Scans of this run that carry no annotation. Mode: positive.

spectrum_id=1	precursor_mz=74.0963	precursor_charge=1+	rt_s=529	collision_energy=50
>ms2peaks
46.0651 <10.9>
74.0963 <100.0>

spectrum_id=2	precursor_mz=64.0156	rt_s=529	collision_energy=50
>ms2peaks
41.0770 <100.0>
43.0910 <93.5>

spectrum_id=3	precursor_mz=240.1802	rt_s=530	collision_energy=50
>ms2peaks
53.5992 <71.0>
54.8347 <100.0>
64.0993 <79.4>
65.0816 <90.5>
80.2190 <75.3>
104.2884 <80.5>
106.3355 <94.7>
206.9800 <99.0>

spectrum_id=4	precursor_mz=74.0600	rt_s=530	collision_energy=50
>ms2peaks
46.0650 <100.0>
74.0601 <8.6>

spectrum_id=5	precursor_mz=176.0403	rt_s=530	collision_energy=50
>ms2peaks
60.0809 <29.3>
117.0544 <23.0>
128.9464 <19.9>
134.0184 <100.0>

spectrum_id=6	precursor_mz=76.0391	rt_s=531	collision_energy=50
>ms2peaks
45.5243 <100.0>

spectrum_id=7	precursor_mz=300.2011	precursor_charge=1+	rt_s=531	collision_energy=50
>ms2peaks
78.0883 <93.8>
108.4883 <100.0>

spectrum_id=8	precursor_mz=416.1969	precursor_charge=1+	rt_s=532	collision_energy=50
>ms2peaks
136.0484 <100.0>
154.0585 <85.5>
171.8498 <42.9>
248.9691 <40.1>
270.8605 <41.2>

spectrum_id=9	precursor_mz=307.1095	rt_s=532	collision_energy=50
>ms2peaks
55.1787 <9.1>
84.6832 <8.5>
115.6141 <10.8>
134.0187 <55.1>
140.9376 <11.0>
165.5010 <9.4>
176.0404 <100.0>

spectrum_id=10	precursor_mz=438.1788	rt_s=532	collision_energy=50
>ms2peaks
114.9719 <11.4>
129.0618 <10.8>
134.0190 <16.1>
176.0410 <100.0>

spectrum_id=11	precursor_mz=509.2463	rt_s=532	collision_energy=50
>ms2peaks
57.0249 <38.4>
82.0514 <34.7>
94.0667 <33.4>
99.1352 <38.9>
247.1088 <100.0>
418.7746 <39.9>

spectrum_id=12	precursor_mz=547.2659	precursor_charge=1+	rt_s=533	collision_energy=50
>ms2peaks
69.8035 <80.2>
95.2573 <78.7>
104.6489 <76.7>
106.3857 <70.5>
154.0581 <100.0>
197.5553 <72.6>
207.9099 <76.7>
244.5920 <78.4>

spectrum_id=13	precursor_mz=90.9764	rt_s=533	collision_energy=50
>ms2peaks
45.0526 <100.0>
45.9644 <56.9>
49.0040 <62.4>
52.0172 <55.1>
52.9395 <60.4>
62.0533 <55.5>
63.0704 <64.2>
67.9183 <62.2>
69.9117 <59.5>
78.0694 <55.9>
84.8733 <65.3>
87.0183 <56.2>
88.0158 <67.5>

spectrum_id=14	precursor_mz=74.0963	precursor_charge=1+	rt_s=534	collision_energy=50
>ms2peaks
46.0650 <10.4>
74.0963 <100.0>

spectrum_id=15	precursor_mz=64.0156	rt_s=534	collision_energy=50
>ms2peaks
61.1779 <100.0>

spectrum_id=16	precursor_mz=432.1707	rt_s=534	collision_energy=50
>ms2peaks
92.0876 <72.3>
176.1442 <100.0>
230.1194 <89.7>
275.0443 <82.1>

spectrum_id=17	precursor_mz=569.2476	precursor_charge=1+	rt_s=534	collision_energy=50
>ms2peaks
65.9061 <39.7>
136.8760 <34.4>
176.0400 <100.0>
224.1703 <34.3>
343.0857 <37.2>
516.0345 <35.6>

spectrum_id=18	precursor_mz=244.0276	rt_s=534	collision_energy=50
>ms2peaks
66.7153 <56.4>
96.2876 <58.9>
104.7816 <53.2>
134.0191 <63.5>
176.0406 <100.0>

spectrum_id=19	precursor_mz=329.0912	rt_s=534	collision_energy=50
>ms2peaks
54.9986 <16.2>
61.0473 <16.9>
62.9909 <15.2>
134.0190 <69.5>
158.0301 <22.7>
176.0409 <100.0>

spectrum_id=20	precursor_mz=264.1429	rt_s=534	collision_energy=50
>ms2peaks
54.9168 <28.7>
90.0548 <71.0>
119.0596 <30.6>
119.9405 <28.5>
132.0768 <100.0>
133.0805 <65.7>

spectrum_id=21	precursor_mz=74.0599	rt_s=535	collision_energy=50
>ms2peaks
46.0650 <100.0>
74.0600 <9.1>

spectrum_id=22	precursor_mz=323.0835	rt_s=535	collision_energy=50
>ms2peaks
96.7654 <75.0>
109.7282 <88.0>
228.4294 <100.0>

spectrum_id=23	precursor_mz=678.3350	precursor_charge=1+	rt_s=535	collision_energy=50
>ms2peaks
136.0483 <100.0>
154.0586 <83.1>
183.9516 <40.9>
651.2237 <45.0>
654.4109 <48.8>

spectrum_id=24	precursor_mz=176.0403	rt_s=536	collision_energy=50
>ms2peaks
62.9820 <13.5>
67.0585 <11.9>
86.9929 <26.6>
87.0289 <12.7>
117.0550 <14.2>
134.0188 <100.0>
176.0412 <35.8>

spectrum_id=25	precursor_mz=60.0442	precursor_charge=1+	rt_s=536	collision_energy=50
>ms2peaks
43.0178 <39.1>
60.0443 <100.0>

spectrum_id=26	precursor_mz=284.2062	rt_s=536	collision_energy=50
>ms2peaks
66.2454 <72.2>
92.1673 <69.6>
228.4297 <100.0>

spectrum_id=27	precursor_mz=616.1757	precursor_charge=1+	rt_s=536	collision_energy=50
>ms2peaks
71.9100 <25.8>
263.2548 <23.5>
294.1838 <28.3>
373.7413 <27.3>
497.1420 <70.8>
498.1504 <88.2>
557.1636 <77.4>
616.1766 <100.0>

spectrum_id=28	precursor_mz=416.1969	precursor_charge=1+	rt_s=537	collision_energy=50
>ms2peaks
55.8159 <13.0>
64.0482 <14.8>
73.5139 <11.6>
88.2095 <14.7>
114.5346 <12.6>
136.0479 <98.6>
154.0582 <100.0>

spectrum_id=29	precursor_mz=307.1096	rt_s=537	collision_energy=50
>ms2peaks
104.0092 <7.4>
134.0192 <47.9>
136.0473 <8.2>
176.0401 <100.0>
181.0698 <7.7>
239.9487 <7.4>

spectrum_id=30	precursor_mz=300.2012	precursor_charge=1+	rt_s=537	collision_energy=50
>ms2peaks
63.2129 <87.6>
81.0447 <83.4>
91.1760 <87.8>
108.4040 <95.9>
111.0857 <100.0>
121.3177 <76.1>
249.8348 <88.4>

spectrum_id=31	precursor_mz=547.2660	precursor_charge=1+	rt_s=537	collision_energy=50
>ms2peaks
136.0483 <100.0>
186.1079 <67.2>
250.8756 <61.8>
250.9113 <60.6>
323.9063 <62.0>

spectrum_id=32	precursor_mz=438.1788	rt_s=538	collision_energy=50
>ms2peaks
54.0391 <13.1>
134.0190 <40.5>
176.0404 <100.0>

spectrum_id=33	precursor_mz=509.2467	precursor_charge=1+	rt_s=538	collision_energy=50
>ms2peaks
106.0628 <27.2>
119.1091 <25.4>
247.1090 <100.0>
367.0399 <29.0>
372.3389 <25.4>

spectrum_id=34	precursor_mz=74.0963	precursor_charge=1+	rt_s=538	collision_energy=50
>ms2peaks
46.0651 <10.1>
74.0964 <100.0>

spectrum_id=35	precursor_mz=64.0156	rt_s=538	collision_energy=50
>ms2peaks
51.0286 <100.0>

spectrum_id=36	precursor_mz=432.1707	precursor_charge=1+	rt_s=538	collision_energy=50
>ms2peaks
59.3294 <100.0>
71.3283 <93.8>
200.6816 <91.0>
250.1378 <90.4>

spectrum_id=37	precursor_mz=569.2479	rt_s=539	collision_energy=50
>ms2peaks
82.2971 <68.8>
86.6717 <66.6>
132.2268 <56.7>
176.0404 <100.0>
244.0973 <60.0>
295.2639 <63.7>
436.6399 <61.8>

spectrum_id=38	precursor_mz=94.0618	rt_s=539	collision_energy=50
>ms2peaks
47.0531 <100.0>
94.0651 <17.8>

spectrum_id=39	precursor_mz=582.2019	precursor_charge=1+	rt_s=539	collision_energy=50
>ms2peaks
68.4014 <48.0>
72.3080 <49.0>
119.8195 <54.3>
169.4685 <49.1>
172.9988 <62.1>
228.4216 <62.4>
258.0651 <100.0>
327.3346 <50.4>

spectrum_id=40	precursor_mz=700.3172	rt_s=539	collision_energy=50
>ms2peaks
120.1293 <27.5>
176.0408 <100.0>
263.1465 <26.7>
342.0608 <21.7>
631.9665 <23.2>

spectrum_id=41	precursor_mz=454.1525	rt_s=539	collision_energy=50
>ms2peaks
95.9515 <45.2>
192.0143 <100.0>
360.0527 <51.7>

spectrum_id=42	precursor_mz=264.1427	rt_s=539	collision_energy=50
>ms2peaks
90.0551 <64.9>
115.0571 <14.4>
132.0772 <100.0>
133.0806 <62.2>

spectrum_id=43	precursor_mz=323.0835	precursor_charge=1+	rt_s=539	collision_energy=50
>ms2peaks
76.0325 <89.4>
122.0249 <92.4>
140.9784 <87.1>
145.9556 <79.8>
192.0151 <100.0>

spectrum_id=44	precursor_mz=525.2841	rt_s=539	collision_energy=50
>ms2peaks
132.0772 <100.0>
154.9354 <29.2>
329.0276 <25.4>
377.3283 <32.8>

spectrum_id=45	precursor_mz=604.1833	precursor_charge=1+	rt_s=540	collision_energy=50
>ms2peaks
256.0355 <85.2>
342.0490 <100.0>
499.6566 <70.5>
508.2496 <71.4>

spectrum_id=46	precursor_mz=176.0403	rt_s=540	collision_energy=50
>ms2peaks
86.9929 <31.8>
134.0183 <100.0>
137.9667 <12.1>
158.0303 <18.6>
176.0406 <46.9>

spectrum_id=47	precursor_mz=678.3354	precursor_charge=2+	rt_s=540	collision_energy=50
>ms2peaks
154.0589 <100.0>
785.8159 <20.4>
872.1542 <18.2>

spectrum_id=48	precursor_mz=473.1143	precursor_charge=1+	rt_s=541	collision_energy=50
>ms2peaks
104.8296 <87.8>
110.2468 <78.3>
119.7662 <79.9>
173.1014 <100.0>
379.0768 <81.5>
442.6445 <77.6>

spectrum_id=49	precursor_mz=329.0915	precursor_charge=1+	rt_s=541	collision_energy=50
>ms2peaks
93.1131 <19.3>
97.8975 <16.6>
134.0190 <59.1>
176.0409 <100.0>
295.0558 <16.3>

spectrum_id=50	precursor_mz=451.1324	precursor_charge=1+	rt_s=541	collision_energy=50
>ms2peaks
94.1072 <24.6>
111.0328 <26.6>
163.0155 <39.9>
172.9996 <93.8>
187.9134 <26.9>
212.9649 <25.9>
232.0856 <36.8>
234.0506 <31.1>
258.0644 <100.0>
266.9166 <26.0>
276.0750 <28.5>
436.5284 <29.3>

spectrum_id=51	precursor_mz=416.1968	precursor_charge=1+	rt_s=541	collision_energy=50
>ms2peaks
52.6366 <9.5>
60.7829 <9.2>
63.8763 <9.2>
103.4511 <10.0>
136.0480 <100.0>
154.0586 <94.1>
165.0762 <10.4>

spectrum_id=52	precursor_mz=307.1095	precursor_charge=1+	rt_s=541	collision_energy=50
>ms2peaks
86.9932 <17.1>
134.0185 <47.7>
176.0405 <100.0>
188.8006 <7.4>

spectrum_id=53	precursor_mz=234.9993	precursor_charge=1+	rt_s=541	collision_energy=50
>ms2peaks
54.5722 <21.4>
54.5761 <21.9>
55.6019 <24.4>
72.9258 <22.5>
114.0662 <100.0>
134.5175 <22.1>
135.8023 <24.5>
228.8058 <24.6>

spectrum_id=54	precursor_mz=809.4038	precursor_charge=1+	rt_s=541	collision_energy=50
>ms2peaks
87.2426 <70.3>
93.5800 <70.3>
109.7010 <73.1>
136.0475 <84.2>
154.0595 <100.0>
214.5202 <72.4>

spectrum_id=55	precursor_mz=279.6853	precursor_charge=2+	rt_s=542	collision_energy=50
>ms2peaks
62.0123 <44.4>
84.2031 <51.2>
122.8122 <43.1>
204.3576 <42.2>
206.1534 <53.6>
279.6874 <100.0>
469.1635 <46.4>

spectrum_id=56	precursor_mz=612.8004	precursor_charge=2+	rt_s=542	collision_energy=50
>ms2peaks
149.3903 <76.5>
150.1669 <73.5>
500.9058 <71.2>
1062.5837 <100.0>

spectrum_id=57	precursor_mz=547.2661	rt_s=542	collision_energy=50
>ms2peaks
111.0488 <99.1>
191.0407 <86.0>
368.6819 <100.0>
400.4580 <93.0>
482.4059 <88.9>

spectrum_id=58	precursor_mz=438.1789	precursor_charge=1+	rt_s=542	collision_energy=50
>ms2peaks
134.0190 <22.3>
142.0506 <10.2>
167.8029 <10.4>
176.0406 <100.0>
321.6865 <8.9>

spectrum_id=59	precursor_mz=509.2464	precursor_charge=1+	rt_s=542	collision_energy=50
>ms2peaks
79.0944 <28.6>
80.1607 <31.3>
144.1236 <31.9>
146.2824 <31.8>
193.3698 <33.4>
247.1093 <100.0>

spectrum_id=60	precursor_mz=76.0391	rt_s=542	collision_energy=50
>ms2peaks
52.4645 <52.2>
76.0391 <100.0>

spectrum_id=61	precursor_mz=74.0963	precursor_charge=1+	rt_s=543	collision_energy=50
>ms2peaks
46.0650 <10.4>
74.0963 <100.0>

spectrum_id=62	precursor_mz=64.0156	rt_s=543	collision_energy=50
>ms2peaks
40.9175 <87.1>
41.6179 <78.7>
45.9247 <100.0>
47.3299 <86.9>
55.8729 <99.7>
60.3697 <81.9>

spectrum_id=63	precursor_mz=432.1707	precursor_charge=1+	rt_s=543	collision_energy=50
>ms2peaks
80.0964 <100.0>
83.8873 <82.0>
112.9639 <78.0>
280.0682 <89.0>
321.3140 <76.4>
324.3467 <89.3>

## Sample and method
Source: Homo sapiens (uninfected)
Instrument: Thermo Orbitrap Exploris 240
Dose: 41 µM
Health: uninfected
Time: 8 h
Material: red blood cells
Sample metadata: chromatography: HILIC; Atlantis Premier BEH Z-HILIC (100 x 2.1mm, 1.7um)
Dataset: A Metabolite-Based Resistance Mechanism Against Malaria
